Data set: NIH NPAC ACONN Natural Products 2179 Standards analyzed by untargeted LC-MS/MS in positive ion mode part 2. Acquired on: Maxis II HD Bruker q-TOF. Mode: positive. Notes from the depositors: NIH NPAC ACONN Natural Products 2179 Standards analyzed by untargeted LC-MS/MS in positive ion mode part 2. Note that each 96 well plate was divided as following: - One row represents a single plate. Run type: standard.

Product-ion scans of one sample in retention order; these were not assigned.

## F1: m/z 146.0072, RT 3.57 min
No.;MZ;Relative intensity
1;77.987;17
2;78.981;22
3;86.005;33
4;86.995;90
5;87.031;17
6;87.044;18
7;87.998;20
8;88.045;9
9;89.888;5
10;95.008;100
11;95.065;14
12;96.000;94
13;99.004;14
14;100.944;8
15;104.015;32
16;114.913;9
17;116.908;7
18;123.991;14
19;125.013;17
20;126.966;18
21;134.919;19
22;135.926;13

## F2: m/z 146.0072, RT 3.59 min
No.;MZ;Relative intensity
1;70.955;8
2;71.929;7
3;76.998;25
4;77.986;59
5;78.910;4
6;78.989;9
7;86.003;42
8;86.993;38
9;87.906;7
10;87.993;10
11;90.948;15
12;95.009;100
13;95.998;45
14;99.008;9
15;104.013;45
16;104.060;4
17;105.108;3
18;108.949;9
19;109.956;10
20;113.018;9
21;116.007;34
22;118.925;8
23;119.923;11
24;122.943;5
25;125.016;13
26;125.949;7
27;136.911;4
28;136.942;10

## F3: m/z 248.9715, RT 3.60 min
No.;MZ;Relative intensity
1;72.042;9
2;74.929;6
3;79.052;8
4;92.900;10
5;105.042;7
6;116.003;8
7;128.924;6
8;130.078;8
9;131.087;22
10;135.931;12
11;143.092;8
12;145.006;10
13;153.895;7
14;155.895;25
15;156.094;7
16;168.919;7
17;170.913;30
18;171.906;15
19;173.901;33
20;179.991;7
21;180.070;11
22;187.001;7
23;188.925;100
24;189.921;10
25;191.915;31
26;206.934;13
27;212.928;7
28;231.132;7

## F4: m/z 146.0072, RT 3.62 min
No.;MZ;Relative intensity
1;69.990;25
2;70.957;23
3;71.917;10
4;71.948;16
5;72.937;6
6;73.905;7
7;77.002;13
8;77.986;16
9;86.003;68
10;86.991;68
11;87.026;17
12;87.996;15
13;88.968;11
14;90.951;29
15;91.873;19
16;94.944;18
17;95.010;100
18;95.998;42
19;104.016;88
20;108.010;12
21;108.924;16
22;116.905;6
23;118.952;25
24;120.963;29
25;133.903;14
26;134.923;24
27;136.958;7

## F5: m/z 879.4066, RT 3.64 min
No.;MZ;Relative intensity
1;133.102;1
2;175.150;2
3;221.082;3
4;239.118;1
5;251.119;7
6;252.125;3
7;265.135;4
8;321.159;3
9;363.170;3
10;364.172;1
11;379.164;6
12;380.166;2
13;393.179;1
14;394.188;1
15;395.197;11
16;396.203;3
17;409.213;1
18;597.336;2
19;641.321;11
20;642.334;5
21;643.332;1
22;821.360;1
23;835.408;1
24;845.370;1
25;849.362;2
26;863.378;2
27;864.387;1
28;879.408;100

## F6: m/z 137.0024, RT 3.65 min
No.;MZ;Relative intensity
1;72.985;2
2;77.002;6
3;77.986;30
4;78.011;4
5;78.918;3
6;79.025;6
7;86.002;24
8;86.114;4
9;86.992;40
10;87.929;5
11;87.988;8
12;88.000;9
13;89.104;3
14;95.010;100
15;95.045;5
16;95.998;53
17;101.111;2
18;102.954;4
19;103.947;3
20;104.014;40
21;106.962;4
22;107.000;5
23;116.006;23
24;116.999;8
25;120.967;6
26;121.938;5
27;125.011;10

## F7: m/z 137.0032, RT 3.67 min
No.;MZ;Relative intensity
1;73.981;7
2;77.985;37
3;86.003;39
4;86.873;2
5;86.992;100
6;87.998;6
7;88.099;2
8;91.978;3
9;95.009;86
10;95.897;3
11;96.001;39
12;96.063;5
13;97.004;9
14;101.039;2
15;102.948;8
16;104.012;32
17;108.012;10
18;116.008;13
19;119.919;6
20;120.959;3
21;125.003;4

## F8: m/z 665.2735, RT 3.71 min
No.;MZ;Relative intensity
1;133.065;2
2;149.060;3
3;162.068;5
4;163.039;4
5;163.075;2
6;175.040;2
7;176.073;3
8;178.063;6
9;179.071;2
10;190.063;24
11;191.034;7
12;191.070;3
13;193.087;22
14;194.090;2
15;200.071;3
16;202.081;2
17;206.058;8
18;212.096;3
19;215.081;2
20;221.082;100
21;222.085;12
22;229.099;8
23;252.125;2
24;395.161;4
25;427.187;24
26;428.193;4
27;639.296;4
28;640.299;2

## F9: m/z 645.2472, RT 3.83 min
No.;MZ;Relative intensity
1;135.044;3
2;148.053;2
3;160.054;4
4;161.069;2
5;162.067;6
6;163.039;2
7;173.083;2
8;177.055;3
9;178.066;6
10;189.058;2
11;190.064;22
12;191.038;3
13;193.086;16
14;200.071;8
15;206.059;7
16;221.082;100
17;222.085;11
18;229.103;2
19;304.116;2
20;319.142;8
21;320.148;3
22;343.113;5
23;347.139;18
24;348.145;5
25;360.113;8
26;375.138;13
27;376.136;7
28;645.244;2

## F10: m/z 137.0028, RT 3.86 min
No.;MZ;Relative intensity
1;70.033;10
2;76.996;9
3;77.987;54
4;78.992;8
5;81.900;10
6;86.002;27
7;86.889;7
8;86.992;100
9;87.928;6
10;87.991;16
11;94.979;9
12;95.008;50
13;95.999;68
14;102.952;7
15;104.015;55
16;104.053;5
17;105.011;5
18;107.003;9
19;110.061;8
20;118.944;4
21;118.981;6
22;125.013;11

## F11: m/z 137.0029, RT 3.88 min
No.;MZ;Relative intensity
1;70.980;3
2;71.006;4
3;74.011;4
4;76.996;8
5;77.987;33
6;78.991;4
7;79.016;2
8;85.999;21
9;86.953;3
10;86.992;70
11;87.992;7
12;92.097;4
13;95.010;93
14;95.999;100
15;102.951;2
16;104.014;54
17;108.011;5
18;116.007;12
19;120.962;7
20;125.010;11

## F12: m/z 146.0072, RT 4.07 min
No.;MZ;Relative intensity
1;72.932;12
2;80.012;14
3;86.002;9
4;86.986;22
5;90.947;14
6;95.008;100
7;95.957;10
8;95.998;64
9;104.013;14

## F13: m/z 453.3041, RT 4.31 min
No.;MZ;Relative intensity
1;91.056;10
2;105.068;15
3;119.084;21
4;133.101;14
5;145.099;9
6;159.116;19
7;163.149;8
8;173.136;13
9;177.097;10
10;183.115;9
11;185.133;9
12;187.152;8
13;197.134;9
14;199.151;10
15;229.127;10
16;243.140;8
17;257.155;8
18;275.168;38
19;289.145;21
20;289.184;9
21;341.211;9
22;353.211;18
23;365.204;9
24;367.231;10
25;407.258;14
26;435.290;100
27;436.292;24
28;453.302;41

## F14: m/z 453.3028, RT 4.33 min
No.;MZ;Relative intensity
1;83.881;8
2;119.087;10
3;129.071;13
4;143.086;13
5;145.101;9
6;149.062;11
7;155.081;10
8;157.100;12
9;159.121;19
10;173.135;12
11;187.117;13
12;203.106;15
13;209.139;9
14;229.120;18
15;241.115;10
16;252.110;8
17;261.163;10
18;289.149;21
19;291.157;9
20;339.197;10
21;353.211;22
22;355.229;16
23;361.218;8
24;365.215;12
25;375.242;8
26;379.243;14
27;407.268;8
28;435.288;100

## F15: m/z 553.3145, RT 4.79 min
No.;MZ;Relative intensity
1;79.021;5
2;91.057;2
3;112.951;2
4;121.102;2
5;147.115;2
6;167.058;2
7;175.015;5
8;223.061;6
9;225.040;9
10;226.048;5
11;251.046;100
12;252.048;17
13;269.043;1
14;281.050;2
15;283.037;2
16;285.004;4
17;299.064;4
18;307.111;52
19;308.112;10
20;363.171;86
21;364.184;9
22;371.099;2
23;419.108;1
24;419.236;58
25;420.240;10
26;475.299;31
27;476.303;7
28;519.195;1

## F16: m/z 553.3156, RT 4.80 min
No.;MZ;Relative intensity
1;144.076;2
2;147.119;9
3;175.018;9
4;188.149;2
5;225.045;7
6;227.205;4
7;251.047;100
8;251.154;2
9;252.050;15
10;269.058;2
11;307.112;52
12;308.110;3
13;309.123;2
14;344.298;2
15;355.072;5
16;356.063;2
17;363.172;71
18;364.174;14
19;371.090;3
20;382.213;2
21;419.233;62
22;420.242;18
23;437.256;2
24;438.245;3
25;475.017;2
26;475.246;2
27;475.300;34
28;476.297;4

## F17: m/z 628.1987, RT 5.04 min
No.;MZ;Relative intensity
1;73.047;23
2;91.057;29
3;109.068;6
4;149.046;12
5;167.057;17
6;223.065;52
7;225.044;100
8;226.045;12
9;227.039;9
10;267.001;13
11;281.051;13
12;283.028;15
13;285.011;63
14;286.012;14
15;287.008;7
16;297.084;14
17;299.063;85
18;300.062;22
19;301.063;9
20;303.021;12
21;355.070;88
22;356.071;23
23;357.072;10
24;359.029;17
25;371.103;61
26;372.102;9
27;373.081;7
28;445.122;8

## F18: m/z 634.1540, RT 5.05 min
No.;MZ;Relative intensity
1;122.069;1
2;169.068;2
3;174.091;4
4;174.969;1
5;176.812;2
6;180.870;1
7;183.059;1
8;187.030;2
9;221.080;10
10;222.098;1
11;225.057;2
12;242.133;1
13;250.857;1
14;266.082;1
15;285.023;1
16;287.005;1
17;301.059;2
18;321.172;1
19;357.076;3
20;358.066;1
21;360.078;1
22;403.291;1
23;432.088;3
24;494.584;2
25;507.055;1
26;618.417;1
27;631.726;1
28;634.155;100

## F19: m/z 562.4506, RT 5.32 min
No.;MZ;Relative intensity
1;83.082;1
2;84.079;1
3;93.070;1
4;95.084;1
5;105.071;2
6;119.051;2
7;119.085;2
8;142.078;7
9;145.103;2
10;147.119;1
11;157.102;9
12;158.105;1
13;175.112;3
14;183.119;3
15;229.124;1
16;280.306;1
17;282.316;61
18;283.319;14
19;284.326;1
20;296.330;3
21;298.311;79
22;299.316;15
23;322.313;6
24;323.314;2
25;516.443;1
26;544.443;1
27;545.437;1
28;562.449;100

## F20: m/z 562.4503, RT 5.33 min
No.;MZ;Relative intensity
1;105.069;4
2;119.051;1
3;119.086;1
4;129.069;1
5;131.087;1
6;141.074;1
7;142.079;8
8;143.082;1
9;145.101;2
10;147.117;3
11;157.102;12
12;159.119;1
13;168.095;1
14;175.111;3
15;183.118;4
16;280.303;2
17;282.250;1
18;282.316;80
19;283.317;10
20;296.331;2
21;298.243;1
22;298.311;83
23;299.315;17
24;300.318;1
25;322.310;6
26;323.316;1
27;544.438;3
28;562.449;100

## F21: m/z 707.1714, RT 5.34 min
No.;MZ;Relative intensity
1;184.892;1
2;223.065;1
3;225.043;1
4;225.064;1
5;226.046;1
6;227.043;1
7;284.034;1
8;299.066;1
9;300.062;2
10;301.066;1
11;302.047;1
12;356.064;1
13;357.065;2
14;358.070;1
15;359.071;1
16;361.005;1
17;361.023;1
18;373.097;1
19;374.100;1
20;375.089;1
21;432.082;1
22;433.096;1
23;707.173;100

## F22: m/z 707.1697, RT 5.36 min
No.;MZ;Relative intensity
1;72.044;1
2;75.044;1
3;91.059;3
4;93.054;1
5;149.056;2
6;182.893;1
7;225.066;2
8;226.038;1
9;285.010;1
10;286.008;1
11;287.010;1
12;300.039;1
13;302.072;1
14;303.062;1
15;319.073;1
16;344.851;1
17;350.912;1
18;370.790;1
19;371.164;2
20;372.103;2
21;373.095;1
22;438.160;1
23;447.117;1
24;508.050;1
25;577.365;1
26;609.426;1
27;692.496;1
28;707.172;100

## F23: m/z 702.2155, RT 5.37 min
No.;MZ;Relative intensity
1;73.045;27
2;91.059;23
3;149.048;17
4;164.092;12
5;167.058;26
6;223.064;43
7;224.064;16
8;225.042;82
9;226.049;12
10;227.042;8
11;239.098;7
12;266.999;8
13;281.049;20
14;285.010;59
15;286.008;11
16;297.085;8
17;299.063;62
18;300.065;13
19;301.062;10
20;355.070;100
21;356.071;25
22;357.042;9
23;359.029;39
24;371.103;44
25;372.100;17
26;429.094;33
27;430.094;11
28;445.118;14

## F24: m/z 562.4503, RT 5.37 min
No.;MZ;Relative intensity
1;99.110;3
2;117.070;3
3;131.082;3
4;142.076;8
5;143.081;3
6;154.082;3
7;154.967;2
8;157.105;5
9;159.117;5
10;176.985;2
11;183.122;7
12;214.092;4
13;221.015;2
14;280.297;3
15;282.316;100
16;283.275;4
17;283.317;15
18;296.325;3
19;296.805;2
20;298.314;25
21;299.307;5
22;322.315;15
23;323.311;2
24;392.288;2
25;449.798;2
26;470.457;3
27;515.439;2
28;562.449;97

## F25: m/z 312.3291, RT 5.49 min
No.;MZ;Relative intensity
1;84.078;63
2;91.966;37
3;116.965;100
4;124.111;41
5;135.080;29
6;159.117;41
7;167.015;77
8;184.888;28
9;251.127;33
10;284.279;34

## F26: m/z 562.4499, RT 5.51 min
No.;MZ;Relative intensity
1;105.045;1
2;105.070;3
3;117.070;2
4;119.084;1
5;129.070;1
6;133.102;2
7;141.070;1
8;142.078;7
9;143.084;2
10;144.066;2
11;145.101;2
12;147.084;2
13;147.118;2
14;155.086;1
15;157.103;12
16;158.108;1
17;159.118;2
18;175.113;3
19;183.116;3
20;229.124;1
21;280.303;2
22;282.317;38
23;283.320;6
24;298.311;10
25;299.313;2
26;370.335;1
27;544.438;1
28;562.449;100

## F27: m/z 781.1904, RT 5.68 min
No.;MZ;Relative intensity
1;93.053;2
2;101.059;1
3;107.966;1
4;135.966;1
5;168.052;1
6;170.059;1
7;225.049;1
8;250.902;1
9;268.991;1
10;287.006;1
11;299.057;1
12;301.062;5
13;302.056;1
14;348.318;2
15;357.069;1
16;358.056;1
17;359.069;2
18;362.033;2
19;362.049;2
20;363.025;2
21;372.100;2
22;373.099;3
23;374.096;1
24;443.054;1
25;612.482;2
26;743.039;1
27;779.530;1
28;781.190;100

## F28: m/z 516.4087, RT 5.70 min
No.;MZ;Relative intensity
1;71.081;1
2;86.060;1
3;91.062;1
4;101.021;2
5;106.070;1
6;107.966;1
7;116.087;1
8;119.088;2
9;144.066;2
10;147.090;1
11;147.119;2
12;157.001;1
13;159.118;1
14;218.156;1
15;243.287;1
16;253.277;1
17;254.113;1
18;254.285;100
19;255.286;11
20;270.278;6
21;271.285;3
22;294.275;2
23;340.282;1
24;472.406;3
25;488.414;4
26;489.412;3
27;498.402;2
28;516.409;69

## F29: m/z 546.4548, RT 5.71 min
No.;MZ;Relative intensity
1;70.062;3
2;81.070;3
3;85.063;2
4;100.121;2
5;109.068;3
6;112.076;2
7;119.085;3
8;145.104;2
9;147.120;2
10;159.119;5
11;161.132;6
12;180.875;2
13;180.918;2
14;198.125;3
15;219.020;2
16;234.261;2
17;280.296;3
18;282.318;31
19;283.322;6
20;297.338;3
21;298.194;2
22;298.312;8
23;299.303;3
24;322.198;4
25;375.271;2
26;502.460;10
27;502.559;3
28;546.453;100

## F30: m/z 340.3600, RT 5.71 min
No.;MZ;Relative intensity
1;83.055;45
2;88.075;100
3;90.977;38
4;142.124;50
5;142.999;37
6;154.872;25
7;154.941;40
8;158.155;32
9;174.957;88
10;237.148;44
11;282.302;78
12;283.227;27
13;284.059;42
14;284.129;46
15;307.317;49
